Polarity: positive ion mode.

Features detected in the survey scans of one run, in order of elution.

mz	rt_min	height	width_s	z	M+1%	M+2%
701.312	11.44	4.8e1	9	-	-	-
284.910	11.47	3.4e1	19	-	-	-
672.306	11.47	3.4e1	6	-	-	-
583.409	11.47	3.3e1	12	-	-	-
140.949	11.48	4.9e1	7	-	-	-
529.350	11.48	4.4e1	13	-	-	-
147.935	11.49	9.0e1	6	-	-	-
154.969	11.51	5.2e1	6	-	-	-
142.991	11.51	4.6e1	12	-	-	-
613.414	11.51	3.8e1	3	-	-	-
689.395	11.53	3.5e1	3	-	-	-
397.382	11.53	6.7e1	18	-	-	-
447.268	11.59	4.9e1	11	-	-	-
583.421	11.59	3.9e1	4	-	-	-
141.981	11.59	3.5e1	6	-	-	-
147.934	11.60	9.3e1	9	-	-	-
101.967	11.63	8.1e1	156	-	-	-
101.072	11.63	7.0e1	103	-	-	-
478.285	11.63	3.6e1	7	-	-	-
520.338	11.64	4.5e1	12	-	-	-
140.989	11.64	1.1e2	6	-	-	-
382.150	11.66	3.7e1	4	-	-	-
447.273	11.66	3.5e1	6	-	-	-
397.380	11.67	7.0e1	30	-	-	-
527.328	11.67	3.3e1	5	-	-	-
141.982	11.72	4.4e1	4	-	-	-
140.996	11.75	7.6e1	6	-	-	-
613.414	11.75	4.6e1	11	-	-	-
142.993	11.78	4.4e1	6	-	-	-
147.932	11.79	9.3e1	4	-	-	-
142.988	11.79	4.4e1	5	-	-	-
140.991	11.80	9.1e1	5	-	-	-
141.986	11.80	3.9e1	3	-	-	-
583.411	11.80	4.7e1	21	-	-	-
520.229	11.81	4.2e1	19	1	54	-
186.981	11.86	7.9e1	60	-	-	-
454.295	11.86	6.7e1	8	-	-	-
149.023	11.86	5.8e1	43	-	-	-
677.406	11.86	3.8e1	5	-	-	-
599.421	11.87	6.7e1	18	1	33	-
141.984	11.87	4.9e1	7	-	-	-
284.908	11.87	3.8e1	20	-	-	-
515.333	11.87	3.4e1	7	-	-	-
496.335	11.88	1.1e2	19	-	-	-
427.204	11.89	9.3e1	31	2	48	-
497.331	11.89	4.3e1	5	-	-	-
655.264	11.89	3.5e1	5	-	-	-
100.958	11.90	3.3e1	15	-	-	-
277.180	11.92	8.3e1	6	-	-	-
677.394	11.92	3.8e1	8	-	-	-
428.205	11.94	4.4e1	11	-	-	-
454.287	11.95	7.1e1	16	-	-	-
425.190	11.96	5.2e1	11	-	-	-
245.882	11.97	6.2e1	11	-	-	-
615.405	11.98	3.7e1	11	-	-	-
757.454	11.99	3.9e1	9	-	-	-
501.348	12.01	3.9e1	7	-	-	-
533.352	12.01	3.4e1	3	-	-	-
613.413	12.02	1.1e2	17	-	-	-
277.178	12.02	6.1e1	11	-	-	-
428.198	12.02	4.7e1	6	-	-	-
142.991	12.02	4.1e1	4	-	-	-
515.335	12.02	3.9e1	5	1	46	-
243.883	12.02	1.1e2	25	-	-	-
833.462	12.02	3.5e1	3	-	-	-
775.446	12.03	6.2e1	8	-	-	-
533.346	12.03	4.4e1	7	-	-	-
427.702	12.03	4.1e1	6	-	-	-
114.959	12.03	3.5e1	33	-	-	-
775.459	12.04	6.8e1	23	-	-	-
501.339	12.04	3.8e1	4	-	-	-
475.299	12.04	3.8e1	3	-	-	-
434.181	12.04	3.3e1	3	-	-	-
522.746	12.05	3.6e1	12	-	-	-
385.156	12.05	3.6e1	15	-	-	-
112.516	12.06	4.6e1	13	-	-	-
677.400	12.06	4.4e1	8	-	-	-
595.396	12.06	3.3e1	12	-	-	-
673.283	12.07	1.1e2	7	-	-	-
791.460	12.07	3.9e1	9	-	-	-
629.407	12.08	3.7e1	13	-	-	-
849.445	12.08	5.3e1	5	-	-	-
833.466	12.08	3.8e1	14	-	-	-
284.911	12.09	4.3e1	8	-	-	-
140.994	12.11	1.1e2	19	-	-	-
689.280	12.11	8.7e1	9	-	-	-
425.191	12.11	6.6e1	5	-	-	-
615.414	12.11	5.5e1	14	-	-	-
243.882	12.12	1.2e2	6	-	-	-
614.417	12.12	5.4e1	17	-	-	-
142.988	12.12	4.3e1	11	-	-	-
707.227	12.13	9.1e1	4	-	-	-
489.331	12.13	4.0e1	10	-	-	-
828.509	12.13	3.9e1	8	-	-	-
637.264	12.13	1.2e2	31	-	-	-
533.354	12.13	4.3e1	8	-	-	-
685.257	12.13	3.4e1	5	-	-	-
721.229	12.14	1.1e2	7	-	-	-
425.187	12.14	6.2e1	18	2	50	-
719.248	12.14	4.8e1	4	-	-	-
396.167	12.14	3.3e1	18	-	-	-
687.263	12.15	6.8e1	9	-	-	-
669.254	12.15	6.5e1	13	1	53	-
475.306	12.15	5.0e1	12	-	-	-
140.952	12.15	4.4e1	9	-	-	-
659.377	12.15	3.6e1	10	-	-	-
600.430	12.15	3.6e1	28	-	-	-
522.245	12.16	7.5e1	22	-	-	-
669.261	12.16	6.3e1	4	1	54	-
677.392	12.16	4.7e1	4	-	-	-
686.248	12.16	3.9e1	13	-	-	-
616.414	12.16	3.7e1	8	-	-	-
722.232	12.17	5.4e1	14	-	-	-
709.230	12.17	4.8e1	7	-	-	-
717.254	12.17	4.2e1	6	-	-	-
397.380	12.18	5.8e1	13	-	-	-
383.253	12.18	3.3e1	7	-	-	-
677.223	12.19	5.6e1	14	-	-	-
641.264	12.19	5.5e1	8	-	-	-
757.439	12.19	4.9e1	3	-	-	-
724.224	12.19	4.5e1	8	-	-	-
693.242	12.19	3.8e1	6	-	-	-
555.371	12.19	3.4e1	7	-	-	-
113.015	12.19	4.4e1	23	-	-	-
617.420	12.19	3.3e1	14	-	-	-
671.268	12.20	9.2e1	19	-	-	-
707.234	12.20	8.2e1	7	1	67	-
703.251	12.20	5.8e1	5	-	-	-
428.198	12.20	4.7e1	9	-	-	-
427.711	12.20	3.4e1	5	-	-	-
642.246	12.21	3.6e1	6	-	-	-
653.259	12.22	4.0e1	12	-	-	-
631.419	12.22	3.6e1	5	-	-	-
599.417	12.23	6.7e1	20	-	-	-
501.340	12.23	4.2e1	11	-	-	-
844.500	12.24	4.9e1	25	1	61	-
522.748	12.24	4.1e1	13	-	-	-
454.294	12.24	5.2e1	4	-	-	-
615.407	12.24	4.6e1	4	-	-	-
676.229	12.25	9.2e1	19	-	-	-
849.455	12.25	4.8e1	12	-	-	-
631.410	12.26	4.5e1	8	-	-	-
721.235	12.27	8.5e1	7	-	-	-
723.248	12.27	6.8e1	4	-	-	-
692.228	12.27	4.3e1	12	-	-	-
791.452	12.27	3.7e1	3	-	-	-
660.228	12.28	6.3e1	31	-	-	-
441.203	12.29	6.0e1	6	-	-	-
709.237	12.29	4.3e1	13	-	-	-
425.193	12.30	5.2e1	6	-	-	-
722.244	12.30	4.6e1	3	-	-	-
629.401	12.30	3.5e1	4	-	-	-
427.701	12.30	3.5e1	8	-	-	-
687.265	12.30	7.1e1	3	1	59	-
475.297	12.30	3.4e1	8	-	-	-
497.336	12.31	3.7e1	18	-	-	-
277.180	12.32	4.6e1	11	-	-	-
301.137	12.32	3.8e1	5	-	-	-
757.457	12.32	3.6e1	4	1	70	-
703.260	12.33	5.5e1	14	-	-	-
276.052	12.34	1.1e2	30	-	-	-
219.987	12.34	5.7e1	4	-	-	-
141.983	12.34	5.0e1	21	-	-	-
595.402	12.34	4.6e1	13	-	-	-
186.980	12.35	6.3e1	30	-	-	-
614.408	12.35	5.7e1	9	-	-	-
301.142	12.35	3.6e1	6	-	-	-
140.994	12.35	9.6e1	28	-	-	-
687.255	12.35	7.2e1	9	1	62	-
597.410	12.35	4.2e1	11	-	-	-
708.227	12.35	4.1e1	5	-	-	-
100.961	12.35	3.4e1	16	-	-	-
279.156	12.36	1.1e2	31	-	-	-
111.520	12.36	7.0e1	12	-	-	-
219.990	12.36	6.5e1	28	-	-	-
847.461	12.36	4.1e1	9	-	-	-
441.701	12.37	5.4e1	8	-	-	-
674.249	12.38	1.3e2	10	-	-	-
645.432	12.38	6.2e1	7	1	42	-
442.200	12.38	6.0e1	15	1	41	-
140.953	12.38	4.1e1	7	-	-	-
677.236	12.38	4.1e1	4	-	-	-
533.351	12.38	3.3e1	3	-	-	-
285.167	12.39	4.5e1	11	-	-	-
692.227	12.39	4.3e1	6	-	-	-
284.912	12.39	4.1e1	9	-	-	-
669.250	12.40	5.1e1	8	-	-	-
708.245	12.40	3.7e1	5	-	-	-
441.200	12.41	1.1e2	18	-	-	-
381.085	12.41	6.4e1	7	-	-	-
775.454	12.41	7.6e1	11	-	-	-
776.471	12.41	3.4e1	5	1	56	-
631.403	12.42	4.9e1	4	-	-	-
515.333	12.43	5.3e1	26	-	-	-
688.266	12.43	4.2e1	8	-	-	-
140.950	12.43	3.8e1	13	-	-	-
141.987	12.43	3.5e1	6	-	-	-
425.187	12.44	5.3e1	14	-	-	-
757.441	12.44	5.2e1	25	-	-	-
677.227	12.44	5.1e1	3	-	-	-
706.263	12.44	3.9e1	4	-	-	-
533.345	12.44	3.5e1	9	-	-	-
285.171	12.45	3.9e1	7	-	-	-
223.985	12.46	4.1e1	3	-	-	-
245.880	12.46	6.4e1	12	-	-	-
278.047	12.46	5.2e1	9	-	-	-
721.242	12.48	7.7e1	13	1	56	-
441.706	12.48	4.5e1	16	-	-	-
141.982	12.48	3.7e1	5	-	-	-
691.233	12.49	8.8e1	7	-	-	-
381.080	12.49	5.2e1	6	-	-	-
709.231	12.49	4.4e1	4	-	-	-
757.452	12.49	3.6e1	4	1	57	-
654.266	12.49	3.3e1	9	-	-	-
655.272	12.50	1.2e2	48	-	-	-
669.261	12.50	5.1e1	11	1	64	-
597.409	12.50	4.8e1	7	-	-	-
656.278	12.51	8.6e1	32	-	-	-
503.229	12.51	4.8e1	10	-	-	-
142.988	12.51	4.6e1	5	-	-	-
671.267	12.52	1.0e2	17	1	69	-
692.231	12.52	4.2e1	7	-	-	-
687.258	12.53	6.6e1	5	-	-	-
599.409	12.53	4.0e1	6	-	-	-
849.453	12.54	4.1e1	4	-	-	-
685.245	12.54	4.1e1	5	-	-	-
707.241	12.55	8.2e1	10	-	-	-
511.728	12.55	4.9e1	12	-	-	-
669.249	12.55	4.5e1	8	-	-	-
522.231	12.55	4.3e1	6	-	-	-
616.413	12.55	4.1e1	15	-	-	-
642.255	12.55	3.6e1	7	-	-	-
512.227	12.56	5.7e1	19	-	-	-
703.247	12.56	5.2e1	6	-	-	-
442.198	12.56	3.9e1	9	-	-	-
527.361	12.56	3.5e1	5	-	-	-
513.346	12.56	3.3e1	5	-	-	-
785.479	12.57	4.3e1	6	1	50	86
154.967	12.57	4.2e1	12	-	-	-
687.413	12.57	3.8e1	5	-	-	-
520.229	12.57	1.0e2	17	2	62	-
471.193	12.57	7.8e1	18	2	61	-
531.343	12.57	4.3e1	4	-	-	-
409.267	12.57	4.1e1	10	-	-	-
529.235	12.57	3.6e1	15	-	-	-
787.505	12.57	3.5e1	6	-	-	-
381.087	12.58	4.9e1	3	-	-	-
223.986	12.58	3.3e1	6	-	-	-
479.207	12.59	4.3e1	7	-	-	-
1023.539	12.59	3.9e1	11	-	-	-
527.368	12.59	3.8e1	16	-	-	-
512.730	12.59	3.6e1	6	-	-	-
284.907	12.59	3.5e1	8	-	-	-
456.189	12.59	3.4e1	10	-	-	-
441.200	12.60	7.3e1	12	-	-	-
690.272	12.60	5.3e1	7	-	-	-
472.193	12.60	4.9e1	16	-	-	-
301.140	12.60	3.5e1	18	-	-	-
625.435	12.61	4.4e1	7	-	-	-
672.270	12.62	5.0e1	7	-	-	-
141.985	12.62	4.2e1	7	-	-	-
531.347	12.62	3.6e1	9	-	-	-
641.436	12.63	4.7e1	22	-	-	-
427.198	12.63	4.1e1	7	-	-	-
285.169	12.63	3.9e1	6	-	-	-
391.277	12.63	3.3e1	11	-	-	-
427.204	12.63	5.3e1	9	2	40	-
705.426	12.63	4.1e1	2	-	-	-
278.048	12.64	5.1e1	10	-	-	-
597.400	12.64	4.2e1	9	-	-	-
478.202	12.65	6.7e1	27	-	-	-
557.381	12.65	5.4e1	8	-	-	-
383.160	12.66	7.0e1	15	-	-	-
205.083	12.66	5.8e1	5	-	-	-
245.879	12.67	5.8e1	13	1	19	-
186.983	12.67	5.8e1	13	-	-	-
381.082	12.67	4.9e1	9	-	-	-
142.990	12.67	4.6e1	13	-	-	-
113.013	12.68	3.5e1	13	-	-	-
529.346	12.68	1.1e2	13	1	40	-
705.266	12.68	5.0e1	20	-	-	-
947.540	12.68	3.5e1	8	-	-	-
803.491	12.69	4.2e1	12	-	-	-
1018.594	12.69	4.1e1	6	-	-	-
645.434	12.70	6.5e1	8	-	-	-
614.416	12.70	6.3e1	3	-	-	-
141.982	12.70	3.9e1	13	-	-	-
625.442	12.72	4.6e1	9	-	-	-
284.911	12.72	4.5e1	4	-	-	-
461.326	12.72	3.6e1	5	-	-	-
205.085	12.73	6.2e1	30	-	-	-
469.278	12.73	5.9e1	24	-	-	-
547.358	12.73	4.2e1	12	-	-	-
689.283	12.74	7.1e1	8	-	-	-
432.197	12.74	7.0e1	15	-	-	-
154.966	12.74	3.7e1	18	-	-	-
561.375	12.74	3.4e1	8	-	-	-
433.193	12.74	4.7e1	16	-	-	-
726.442	12.74	3.3e1	6	-	-	-
133.975	12.75	4.5e1	8	-	-	-
638.269	12.76	9.1e1	7	-	-	-
520.737	12.76	4.4e1	3	-	-	-
658.287	12.76	3.9e1	4	-	-	-
638.277	12.77	9.9e1	6	-	-	-
408.188	12.77	6.0e1	6	-	-	-
408.264	12.77	4.3e1	15	-	-	-
707.280	12.77	3.3e1	6	-	-	-
579.393	12.78	5.7e1	3	-	-	-
812.508	12.78	4.3e1	4	-	-	-
599.417	12.79	7.4e1	19	1	53	-
645.415	12.79	5.8e1	4	-	-	-
384.157	12.79	4.0e1	32	-	-	-
744.470	12.79	3.9e1	10	-	-	-
687.282	12.79	3.9e1	4	-	-	-
787.484	12.79	3.6e1	12	-	-	-
511.718	12.79	3.3e1	6	-	-	-
614.411	12.79	9.2e1	5	-	-	-
815.453	12.79	7.3e1	4	-	-	-
656.279	12.79	6.5e1	6	-	-	-
705.416	12.79	5.6e1	10	-	-	-
847.478	12.79	3.8e1	4	-	-	-
140.950	12.79	3.4e1	12	-	-	-
671.271	12.80	9.0e1	19	1	55	-
673.280	12.80	8.0e1	6	1	66	-
850.432	12.80	6.5e1	3	-	-	-
818.464	12.80	5.5e1	4	-	-	-
695.387	12.80	4.4e1	4	-	-	-
503.326	12.80	3.6e1	5	-	-	-
741.454	12.81	1.3e2	24	-	-	-
659.375	12.81	1.2e2	21	1	43	-
376.153	12.81	1.1e2	24	-	-	-
842.520	12.81	9.5e1	14	-	-	-
758.451	12.81	9.4e1	13	-	-	-
661.390	12.81	9.0e1	7	1	37	-
615.410	12.81	8.9e1	12	-	-	-
856.538	12.81	7.9e1	13	-	-	-
426.189	12.81	6.9e1	23	-	-	-
689.280	12.81	6.7e1	13	1	58	-
425.690	12.81	5.7e1	4	-	-	-
631.407	12.81	5.4e1	16	1	63	-
771.357	12.81	4.8e1	5	-	-	-
600.429	12.81	4.3e1	4	-	-	-
832.439	12.81	4.2e1	6	-	-	-
497.322	12.81	4.0e1	4	-	-	-
691.393	12.81	3.9e1	10	-	-	-
417.684	12.81	3.6e1	10	-	-	-
653.254	12.81	3.5e1	5	-	-	-
831.450	12.82	8.1e1	8	-	-	-
867.416	12.82	7.6e1	5	1	66	-
851.426	12.82	7.6e1	6	-	-	-
781.354	12.82	5.7e1	7	1	57	-
747.387	12.82	5.7e1	16	-	-	-
435.271	12.82	5.1e1	6	-	-	-
500.334	12.82	4.8e1	7	-	-	-
857.556	12.82	3.9e1	6	-	-	-
679.400	12.82	3.7e1	10	-	-	-
849.432	12.83	1.2e2	6	-	-	-
817.472	12.83	1.1e2	7	1	57	-
614.422	12.83	8.4e1	7	-	-	-
581.417	12.83	6.8e1	10	1	46	-
377.153	12.83	6.1e1	15	-	-	-
631.418	12.83	5.8e1	8	1	59	-
625.432	12.83	5.2e1	3	-	-	-
793.468	12.83	5.2e1	5	-	-	-
368.154	12.83	5.1e1	20	-	-	-
545.362	12.83	4.8e1	7	-	-	-
740.437	12.83	4.5e1	3	-	-	-
752.324	12.83	4.2e1	5	-	-	-
391.280	12.83	3.5e1	5	-	-	-
561.362	12.83	3.5e1	6	-	-	-
517.348	12.84	1.0e2	24	-	-	-
678.416	12.84	9.8e1	7	-	-	-
416.185	12.84	9.3e1	25	-	-	-
742.454	12.84	8.2e1	11	-	-	-
731.401	12.84	7.8e1	9	-	-	-
516.335	12.84	7.5e1	6	-	-	-
689.394	12.84	6.9e1	9	-	-	-
497.316	12.84	4.8e1	4	-	-	-
761.465	12.84	4.4e1	9	-	-	-
739.433	12.84	4.4e1	3	-	-	-
391.270	12.84	3.7e1	4	-	-	-
533.342	12.85	9.0e1	5	1	41	-
743.462	12.85	6.9e1	19	-	-	-
621.266	12.85	3.8e1	13	-	-	-
385.161	12.85	3.4e1	16	-	-	-
367.145	12.85	5.4e1	9	-	-	-
509.202	12.85	4.3e1	7	-	-	-
520.732	12.85	4.2e1	5	-	-	-
763.355	12.85	4.0e1	4	-	-	-
461.316	12.85	4.0e1	16	-	-	-
707.420	12.85	4.0e1	7	-	-	-
426.688	12.85	3.6e1	5	-	-	-
769.311	12.85	3.5e1	7	-	-	-
779.367	12.85	3.4e1	7	-	-	-
385.154	12.85	3.3e1	10	-	-	-
760.464	12.86	9.1e1	25	-	-	-
843.512	12.86	5.6e1	8	-	-	-
527.241	12.86	5.6e1	6	2	51	-
705.410	12.86	5.3e1	6	-	-	-
531.354	12.86	4.1e1	3	-	-	-
